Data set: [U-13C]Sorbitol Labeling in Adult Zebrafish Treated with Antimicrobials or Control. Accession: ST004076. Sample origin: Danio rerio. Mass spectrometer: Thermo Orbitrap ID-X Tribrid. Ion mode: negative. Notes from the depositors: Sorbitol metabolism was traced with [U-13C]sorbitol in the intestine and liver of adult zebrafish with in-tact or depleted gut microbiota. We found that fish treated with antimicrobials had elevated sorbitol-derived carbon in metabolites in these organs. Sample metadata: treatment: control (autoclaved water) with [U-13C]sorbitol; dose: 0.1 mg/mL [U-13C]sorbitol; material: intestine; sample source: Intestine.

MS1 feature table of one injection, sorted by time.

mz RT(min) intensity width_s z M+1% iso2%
101.025 15.07 4.9e3 3 - - -
75.009 15.09 4.3e3 13 - - -
99.007 15.11 4.6e3 6 - - -
89.025 15.13 1.2e5 4 - - -
125.900 15.13 2.7e4 5 - - -
173.107 15.14 4.3e3 7 - - -
191.020 15.15 6.9e4 4 1 4 -
131.083 15.16 4.1e4 13 - - -
201.027 15.17 4.6e3 11 - - -
101.025 15.17 4.6e3 4 1 12 -
130.087 15.18 2.5e4 65 - - -
191.020 15.19 9.1e4 5 1 2 -
174.952 15.19 2.0e4 8 - - -
255.107 15.20 4.1e3 12 - - -
125.900 15.21 3.4e4 3 - - -
119.037 15.21 1.1e4 21 - - -
256.961 15.22 5.7e3 5 - - -
121.031 15.22 4.1e3 19 - - -
87.009 15.23 5.4e3 5 - - -
173.109 15.23 4.6e3 16 - - -
338.989 15.28 1.3e4 9 - - -
111.020 15.29 4.0e3 56 - - -
125.900 15.30 3.6e4 8 - - -
89.025 15.31 1.3e5 8 1 1 -
78.959 15.32 3.5e4 8 - - -
125.900 15.36 3.5e4 5 - - -
120.038 15.40 1.5e4 6 - - -
112.999 15.40 8.3e3 28 - - -
117.020 15.40 4.8e3 8 - - -
112.052 15.42 1.1e4 39 - - -
112.999 15.42 5.0e3 4 - - -
78.959 15.43 2.3e4 4 - - -
89.025 15.44 1.3e5 9 - - -
123.902 15.44 9.7e4 11 - - -
99.007 15.44 5.8e3 2 - - -
182.989 15.45 9.5e4 116 - - -
125.900 15.45 3.5e4 5 - - -
121.031 15.48 6.8e3 11 - - -
118.993 15.48 6.5e3 4 - - -
101.061 15.49 5.2e3 39 - - -
125.900 15.50 3.7e4 4 - - -
120.038 15.50 1.6e4 5 - - -
123.902 15.52 9.6e4 3 - - -
68.996 15.52 2.6e4 4 - - -
141.020 15.52 1.1e4 11 - - -
174.952 15.53 1.9e4 3 - - -
89.024 15.54 1.3e5 7 - - -
78.959 15.54 4.0e4 5 - - -
125.900 15.57 4.0e4 4 1 1 -
89.025 15.60 1.3e5 5 - - -
174.952 15.60 1.7e4 7 - - -
114.936 15.64 4.0e4 88 - - -
88.041 15.64 5.0e3 8 - - -
256.902 15.65 4.8e3 67 - - -
78.959 15.66 4.0e4 9 - - -
89.025 15.68 1.3e5 5 - - -
121.031 15.68 5.0e3 17 - - -
174.952 15.69 1.8e4 10 - - -
99.008 15.70 4.5e3 3 - - -
174.959 15.72 5.4e4 51 - - -
119.037 15.72 1.5e4 19 - - -
119.038 15.72 7.2e3 2 - - -
121.031 15.76 5.5e3 8 - - -
78.959 15.78 4.8e4 4 - - -
120.038 15.78 1.4e4 10 - - -
180.030 15.78 6.1e3 116 - - -
78.959 15.80 3.5e4 4 - - -
89.025 15.82 1.2e5 2 1 1 -
579.027 15.82 6.3e4 11 1 16 -
289.011 15.82 1.1e4 6 - - -
130.087 15.83 2.7e4 39 - - -
119.037 15.83 1.2e4 10 - - -
89.024 15.84 1.3e5 3 - - -
402.995 15.84 1.1e4 10 1 12 -
174.952 15.85 1.7e4 5 - - -
175.024 15.86 4.8e3 9 1 19 -
125.900 15.87 3.9e4 17 - - -
78.959 15.87 3.8e4 3 - - -
289.009 15.87 1.3e4 10 2 18 -
113.024 15.87 1.0e4 11 - - -
123.902 15.88 9.9e4 39 - - -
117.019 15.91 9.4e3 86 - - -
121.031 15.91 5.4e3 14 - - -
87.009 15.91 4.4e3 7 - - -
78.959 15.92 3.7e4 6 - - -
89.024 15.93 1.3e5 8 1 1 -
112.052 15.96 5.5e3 3 - - -
201.027 15.96 4.5e3 5 - - -
182.989 15.98 9.6e4 7 - - -
78.959 15.99 3.2e4 4 - - -
129.056 16.00 6.4e3 66 - - -
174.952 16.01 1.5e4 8 - - -
78.959 16.04 3.2e4 5 - - -
114.936 16.05 4.3e4 13 1 1 -
89.024 16.07 1.3e5 7 - - -
120.038 16.09 1.6e4 6 - - -
117.020 16.12 4.2e3 5 - - -
125.900 16.14 4.5e4 2 - - -
121.031 16.14 6.9e3 13 - - -
120.038 16.15 1.4e4 2 - - -
182.989 16.16 8.8e4 14 - - -
174.952 16.16 1.6e4 8 - - -
114.936 16.17 4.2e4 8 - - -
78.959 16.20 2.6e4 4 - - -
112.052 16.21 5.9e3 3 - - -
119.037 16.22 1.2e4 22 - - -
87.009 16.22 9.7e3 26 - - -
141.020 16.22 9.7e3 14 - - -
120.038 16.24 1.9e4 7 - - -
125.900 16.25 3.9e4 9 - - -
78.959 16.25 3.0e4 6 - - -
73.029 16.25 2.8e4 149 - - -
174.952 16.26 1.5e4 7 - - -
182.989 16.31 8.6e4 39 1 2 -
147.946 16.31 1.2e4 106 - - -
123.902 16.34 1.0e5 11 - - -
125.900 16.34 4.1e4 6 - - -
121.031 16.34 5.2e3 6 - - -
78.959 16.35 3.4e4 14 - - -
120.038 16.35 1.5e4 5 - - -
270.103 16.37 4.3e3 5 - - -
89.024 16.40 1.3e5 5 1 1 -
94.981 16.40 5.1e4 19 - - -
120.038 16.41 1.6e4 5 - - -
101.025 16.41 6.6e3 4 - - -
112.052 16.44 1.2e4 19 - - -
121.031 16.44 6.0e3 16 - - -
89.024 16.44 1.3e5 4 - - -
114.936 16.44 4.9e4 31 - - -
99.007 16.44 4.7e3 4 - - -
120.038 16.48 1.8e4 5 - - -
89.024 16.50 1.3e5 3 - - -
254.981 16.51 4.7e3 8 - - -
89.024 16.54 1.4e5 7 - - -
174.952 16.56 1.3e4 4 - - -
88.041 16.56 5.4e3 4 - - -
99.007 16.57 5.1e3 2 - - -
89.025 16.60 1.2e5 4 - - -
270.007 16.60 8.6e3 13 - - -
89.025 16.61 1.3e5 3 - - -
121.031 16.62 5.8e3 5 - - -
174.952 16.64 1.4e4 5 - - -
155.002 16.65 8.3e4 5 - - -
78.959 16.66 2.7e4 2 - - -
174.952 16.68 1.4e4 9 - - -
78.959 16.72 2.5e4 4 - - -
125.900 16.73 4.1e4 16 - - -
120.038 16.77 1.8e4 25 - - -
89.025 16.78 1.4e5 2 - - -
89.024 16.80 1.3e5 11 - - -
125.900 16.81 3.6e4 3 - - -
87.009 16.82 4.8e3 4 - - -
78.959 16.85 2.8e4 5 - - -
123.902 16.86 9.7e4 15 - - -
89.024 16.88 1.4e5 7 1 1 -
78.959 16.89 2.9e4 9 - - -
147.030 16.91 4.0e3 2 - - -
174.952 16.93 1.7e4 4 - - -
94.981 16.96 5.2e4 28 - - -
82.041 16.96 4.9e3 37 - - -
123.902 16.97 1.0e5 7 - - -
141.020 16.98 7.7e3 14 - - -
182.989 16.99 8.1e4 24 - - -
174.965 17.00 4.3e3 4 - - -
117.020 17.01 6.4e3 4 - - -
174.952 17.03 1.6e4 13 - - -
89.025 17.05 1.3e5 4 1 1 -
141.019 17.05 9.3e3 10 - - -
73.029 17.07 2.8e4 22 - - -
68.996 17.09 2.8e4 5 - - -
121.031 17.12 7.5e3 8 - - -
120.038 17.14 2.0e4 31 - - -
89.025 17.15 1.3e5 4 - - -
141.020 17.16 8.3e3 7 - - -
413.013 17.17 2.4e4 11 1 14 3
174.952 17.17 1.2e4 4 - - -
114.936 17.19 5.1e4 37 - - -
106.041 17.19 4.4e3 28 - - -
78.959 17.20 3.1e4 11 - - -
141.020 17.20 8.8e3 8 - - -
123.902 17.24 1.0e5 14 - - -
125.900 17.24 4.1e4 15 1 2 -
416.866 17.25 4.4e3 112 - - -
174.952 17.26 1.3e4 5 - - -
88.041 17.26 5.1e3 3 - - -
89.024 17.27 1.4e5 3 - - -
78.959 17.28 2.9e4 4 - - -
174.952 17.30 1.7e4 4 - - -
123.902 17.31 1.0e5 5 - - -
121.031 17.32 7.1e3 8 - - -
78.959 17.34 2.7e4 6 - - -
141.020 17.36 8.1e3 15 1 13 -
121.031 17.37 9.1e3 10 - - -
94.981 17.41 4.8e4 5 - - -
123.902 17.42 9.6e4 8 - - -
174.952 17.42 1.6e4 7 - - -
89.024 17.43 1.4e5 9 - - -
125.900 17.43 4.3e4 7 - - -
78.959 17.43 2.9e4 2 - - -
99.007 17.43 5.3e3 5 - - -
123.902 17.45 9.8e4 7 - - -
174.952 17.45 1.5e4 5 - - -
78.959 17.47 2.4e4 7 - - -
88.040 17.51 9.3e3 185 - - -
174.951 17.53 5.8e3 2 - - -
121.031 17.54 6.3e3 4 - - -
78.959 17.56 2.7e4 8 - - -
196.976 17.56 6.3e3 11 - - -
89.024 17.59 1.4e5 4 - - -
174.952 17.59 1.3e4 4 - - -
141.020 17.61 9.6e3 18 - - -
123.902 17.62 1.0e5 32 - - -
174.952 17.67 1.3e4 3 - - -
125.900 17.68 4.8e4 23 - - -
99.007 17.69 4.2e3 4 - - -
141.020 17.70 9.4e3 25 - - -
120.038 17.72 2.0e4 5 - - -
174.950 17.72 5.1e3 8 - - -
174.952 17.73 1.3e4 7 - - -
78.959 17.75 2.5e4 6 - - -
121.031 17.76 6.8e3 4 1 8 -
302.052 17.79 3.2e4 10 - - -
89.025 17.80 1.3e5 4 - - -
342.044 17.81 4.8e3 11 1 16 -
141.020 17.83 8.9e3 21 - - -
496.026 17.84 1.4e4 10 1 13 -
128.035 17.84 8.6e3 205 - - -
89.025 17.86 1.3e5 5 - - -
78.959 17.87 2.7e4 7 - - -
174.952 17.90 1.3e4 6 - - -
125.900 17.92 4.1e4 6 - - -
78.959 17.93 2.8e4 6 - - -
89.024 17.94 1.4e5 3 - - -
121.031 17.94 8.4e3 18 - - -
174.960 17.95 3.2e4 42 - - -
89.024 17.98 1.5e5 4 - - -
121.031 18.00 5.9e3 4 - - -
99.007 18.01 5.9e3 7 - - -
120.038 18.03 2.1e4 20 - - -
89.024 18.04 1.4e5 4 - - -
125.900 18.05 4.4e4 10 - - -
78.959 18.05 2.6e4 3 - - -
174.952 18.05 1.4e4 10 - - -
87.009 18.05 7.6e3 6 - - -
83.025 18.07 2.1e4 42 1 4 -
89.024 18.08 1.4e5 3 - - -
174.960 18.08 3.0e4 24 - - -
89.025 18.10 1.4e5 2 - - -
112.999 18.11 8.0e3 123 - - -
89.024 18.13 1.5e5 11 - - -
120.038 18.14 2.0e4 7 - - -
174.952 18.14 1.4e4 5 - - -
78.959 18.17 2.6e4 2 - - -
125.900 18.19 3.9e4 7 - - -
78.959 18.20 2.6e4 5 - - -
174.952 18.20 1.4e4 2 - - -
78.959 18.24 2.2e4 4 - - -
117.020 18.24 4.4e3 2 - - -
125.900 18.25 4.3e4 2 1 1 -
121.031 18.26 7.0e3 7 - - -
141.021 18.26 5.7e3 4 - - -
89.025 18.28 1.4e5 2 - - -
123.902 18.29 1.0e5 4 - - -
78.959 18.31 2.4e4 5 - - -
121.031 18.31 7.7e3 2 - - -
174.952 18.32 1.3e4 4 - - -
89.024 18.34 1.4e5 5 - - -
121.031 18.36 6.4e3 4 - - -
125.900 18.37 4.0e4 8 - - -
89.025 18.38 1.4e5 3 - - -
114.936 18.39 5.4e4 80 1 1 -
120.038 18.39 2.0e4 24 - - -
141.020 18.39 9.2e3 45 - - -
89.024 18.40 1.4e5 7 - - -
125.900 18.40 3.5e4 4 - - -
83.025 18.42 1.5e4 4 - - -
78.959 18.45 2.8e4 7 - - -
99.007 18.45 4.3e3 2 - - -
89.024 18.49 1.4e5 9 1 1 -
125.900 18.49 4.7e4 4 - - -
176.962 18.49 4.7e3 7 - - -
78.959 18.50 1.9e4 5 - - -
123.902 18.54 1.0e5 20 - - -
238.899 18.56 5.3e3 8 - - -
89.025 18.57 1.3e5 2 - - -
121.032 18.57 5.2e3 9 - - -
238.885 18.57 4.0e3 8 - - -
414.856 18.58 7.5e3 13 - - -
260.873 18.59 1.0e4 12 - - -
436.837 18.60 6.2e3 13 - - -
121.031 18.61 7.4e3 19 - - -
78.959 18.62 2.4e4 11 - - -
125.900 18.64 4.0e4 3 - - -
141.021 18.64 4.6e3 3 - - -
238.895 18.66 8.9e3 8 - - -
99.007 18.66 5.2e3 4 - - -
89.024 18.67 1.5e5 9 - - -
125.900 18.67 4.6e4 11 - - -
120.038 18.69 1.6e4 5 - - -
78.959 18.72 2.3e4 3 - - -
89.024 18.79 1.5e5 5 - - -
78.959 18.80 2.8e4 8 - - -
89.024 18.83 1.4e5 4 - - -
120.038 18.85 1.6e4 4 - - -
174.960 18.87 3.2e4 52 - - -
174.952 18.88 1.5e4 9 - - -
141.019 18.90 9.3e3 28 - - -
78.959 18.91 2.6e4 10 - - -
112.987 18.91 8.5e3 8 - - -
121.031 18.95 7.5e3 13 - - -
88.004 18.96 4.1e3 7 - - -
174.952 18.97 1.3e4 4 - - -
89.024 18.98 1.4e5 5 - - -
127.898 18.99 5.0e3 5 - - -
78.959 19.04 2.5e4 4 - - -
89.024 19.05 1.5e5 5 - - -
125.900 19.07 3.6e4 4 - - -
121.031 19.08 7.6e3 3 - - -
149.944 19.08 6.0e3 240 - - -
112.999 19.12 8.9e3 48 - - -
174.952 19.13 1.2e4 5 - - -
89.024 19.19 1.5e5 8 - - -
141.020 19.20 9.1e3 20 - - -
123.902 19.24 1.1e5 18 - - -
89.025 19.26 1.5e5 4 - - -
121.031 19.29 7.5e3 7 1 8 -
78.959 19.32 2.2e4 6 - - -
125.900 19.34 4.1e4 5 - - -
78.959 19.38 2.3e4 3 - - -
174.952 19.40 1.1e4 8 - - -
120.039 19.43 1.4e4 5 - - -
